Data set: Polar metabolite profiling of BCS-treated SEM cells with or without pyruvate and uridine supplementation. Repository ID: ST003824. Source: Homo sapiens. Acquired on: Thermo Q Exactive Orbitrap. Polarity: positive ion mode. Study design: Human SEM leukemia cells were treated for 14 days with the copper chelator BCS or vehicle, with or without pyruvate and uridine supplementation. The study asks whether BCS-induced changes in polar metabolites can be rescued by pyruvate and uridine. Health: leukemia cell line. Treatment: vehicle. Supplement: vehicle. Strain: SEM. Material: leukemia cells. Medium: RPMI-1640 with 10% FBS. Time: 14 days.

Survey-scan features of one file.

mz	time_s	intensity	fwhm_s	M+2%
339.101	524	4.4e4	10	-
140.126	524	4.1e4	18	-
132.060	525	3.9e5	10	-
177.159	525	1.5e5	35	-
343.151	525	1.4e5	13	-
157.073	525	1.2e5	15	-
143.154	525	9.1e4	30	-
344.226	525	7.8e4	15	-
176.139	525	5.9e4	24	-
81.044	525	5.7e4	24	-
162.997	525	5.6e4	18	-
252.049	525	5.5e4	26	-
228.231	525	5.3e4	21	-
274.273	525	5.1e4	26	-
177.054	525	4.7e4	24	-
211.132	525	3.8e4	15	-
164.090	527	4.9e5	21	-
371.039	527	1.6e5	12	-
117.075	527	8.5e4	16	-
187.069	527	7.5e4	10	-
322.122	527	7.5e4	7	-
141.138	527	7.0e4	30	-
188.128	527	6.9e4	29	-
370.194	527	6.6e4	13	-
151.111	527	5.8e4	36	-
133.085	527	5.3e4	27	-
219.174	527	5.3e4	32	-
228.122	527	4.8e4	12	-
297.133	527	4.4e4	27	-
204.122	527	4.2e4	26	-
133.062	528	3.4e5	15	-
176.091	528	3.0e5	12	-
95.101	528	8.9e4	29	-
366.130	528	8.7e4	9	-
332.145	528	7.6e4	16	-
171.101	528	7.5e4	12	-
118.122	528	7.3e4	74	-
200.164	528	6.0e4	36	-
457.301	528	5.8e4	24	-
431.381	528	5.8e4	21	-
97.991	528	5.6e4	24	-
323.106	528	5.5e4	16	-
436.339	528	5.3e4	27	-
664.452	528	4.8e4	29	-
129.138	528	4.6e4	21	-
328.010	528	4.6e4	26	-
173.164	528	4.6e4	27	-
123.040	530	2.2e5	29	-
165.080	530	1.6e5	13	-
375.196	530	1.5e5	13	-
157.169	530	1.0e5	30	-
295.210	530	9.9e4	38	-
218.110	530	8.7e4	74	-
149.117	530	8.6e4	155	-
73.064	530	7.8e4	28	-
377.048	530	7.1e4	10	-
152.128	530	6.3e4	29	-
304.246	530	6.1e4	30	-
116.107	530	6.0e4	27	-
279.092	530	5.8e4	30	-
317.180	530	5.5e4	7	-
330.007	530	5.4e4	23	-
349.102	530	5.2e4	13	-
229.117	530	5.0e4	26	-
363.170	530	5.0e4	23	-
431.056	530	4.9e4	21	-
544.173	530	4.7e4	9	-
279.179	530	3.9e4	26	-
449.335	530	3.9e4	15	-
400.252	530	3.8e4	7	-
128.143	531	4.0e5	72	-
124.999	531	3.2e5	6	-
358.070	531	1.9e5	12	-
133.073	531	1.8e5	10	-
120.055	531	1.2e5	90	-
460.202	531	8.3e4	33	-
120.044	531	8.2e4	6	-
89.059	531	7.2e4	33	-
314.145	531	5.9e4	29	-
356.277	531	5.6e4	20	-
403.303	531	5.5e4	30	-
251.123	533	4.0e5	12	-
175.072	533	3.7e5	10	-
362.081	533	2.1e5	7	-
135.095	533	1.9e5	12	-
284.105	533	1.5e5	7	-
184.180	533	1.0e5	69	-
293.195	533	7.9e4	29	-
175.089	533	6.2e4	33	-
153.127	533	4.4e4	9	-
294.108	534	3.5e5	9	-
427.097	534	2.6e5	19	-
132.072	534	2.0e5	7	-
374.050	534	7.1e4	15	-
190.049	534	6.8e4	38	-
165.051	534	5.0e4	24	-
186.148	534	4.8e4	10	-
91.054	534	4.6e4	29	-
124.999	535	5.3e5	7	-
409.087	535	2.6e5	21	-
281.096	535	2.6e5	7	-
297.091	535	2.4e5	6	-
290.133	535	2.2e5	12	-
86.096	535	1.6e5	12	-
415.026	535	1.5e5	10	-
392.061	535	1.4e5	21	-
309.128	535	9.8e4	6	-
115.123	535	8.6e4	83	-
408.090	535	8.6e4	16	-
426.101	535	8.5e4	24	-
176.080	535	7.2e4	6	-
414.043	535	5.3e4	12	-
416.057	537	6.0e5	6	-
442.126	537	5.6e5	6	-
184.073	537	4.3e5	13	-
259.107	537	3.8e5	10	-
417.042	537	2.4e5	7	-
98.984	537	2.0e5	10	-
159.051	537	1.8e5	6	-
194.102	537	1.4e5	15	-
248.016	537	1.4e5	7	-
71.073	537	1.2e5	7	-
610.177	537	7.9e4	36	-
277.101	537	6.7e4	16	-
204.043	538	4.2e5	38	-
231.097	538	3.6e5	16	-
399.030	538	3.5e5	15	-
293.097	538	3.4e5	18	-
173.055	538	3.2e5	18	-
297.056	538	2.7e5	7	-
263.075	538	2.4e5	10	-
409.074	538	2.3e5	13	-
319.061	538	2.2e5	6	-
230.078	538	2.0e5	10	-
266.086	538	2.0e5	19	-
376.065	538	2.0e5	22	-
415.062	538	1.7e5	10	-
155.045	538	1.5e5	12	-
258.000	538	1.5e5	7	-
84.042	538	1.5e5	16	-
633.062	538	1.4e5	12	-
296.096	538	1.4e5	19	-
101.016	538	1.1e5	32	-
775.064	538	1.1e5	7	-
207.047	538	1.1e5	22	-
189.050	538	1.0e5	22	-
157.013	538	1.0e5	16	-
398.047	538	8.8e4	10	-
268.102	538	8.7e4	16	-
96.044	538	7.1e4	31	-
256.175	538	6.9e4	41	-
256.092	538	6.6e4	21	-
71.085	538	5.7e4	10	-
148.003	540	6.0e5	16	-
345.054	540	5.6e5	9	-
146.044	540	5.6e5	15	-
144.982	540	5.5e5	49	-
208.044	540	3.9e5	21	-
398.031	540	3.5e5	9	-
773.066	540	3.4e5	9	-
414.057	540	3.2e5	22	-
523.046	540	3.1e5	10	-
395.079	540	2.3e5	16	-
322.075	540	2.2e5	21	-
273.018	540	2.1e5	9	-
387.033	540	1.9e5	9	-
275.087	540	1.9e5	19	-
284.096	540	1.9e5	12	-
485.073	540	1.8e5	19	-
294.081	540	1.7e5	16	-
146.980	540	1.7e5	46	-
736.094	540	1.7e5	12	-
430.106	540	1.6e5	9	-
626.075	540	1.6e5	7	-
405.206	540	1.6e5	13	-
305.057	540	1.5e5	22	-
164.055	540	1.4e5	13	-
568.055	540	1.3e5	9	-
518.059	540	1.2e5	7	-
208.063	540	1.2e5	6	-
127.019	540	1.1e5	12	-
384.075	540	1.1e5	18	-
458.084	540	9.0e4	13	-
393.092	540	8.8e4	10	-
207.060	540	8.8e4	9	-
191.127	540	8.1e4	52	-
316.057	540	7.8e4	16	-
250.111	540	7.4e4	25	-
504.552	540	5.3e4	7	-
501.065	541	4.2e5	9	-
393.080	541	3.9e5	21	-
167.048	541	3.0e5	10	-
611.079	541	2.8e5	12	-
333.568	541	2.8e5	7	-
144.040	541	2.7e5	7	-
389.009	541	2.2e5	12	-
176.055	541	1.9e5	24	-
108.011	541	1.8e5	12	-
376.050	541	1.7e5	7	-
861.104	541	1.4e5	9	-
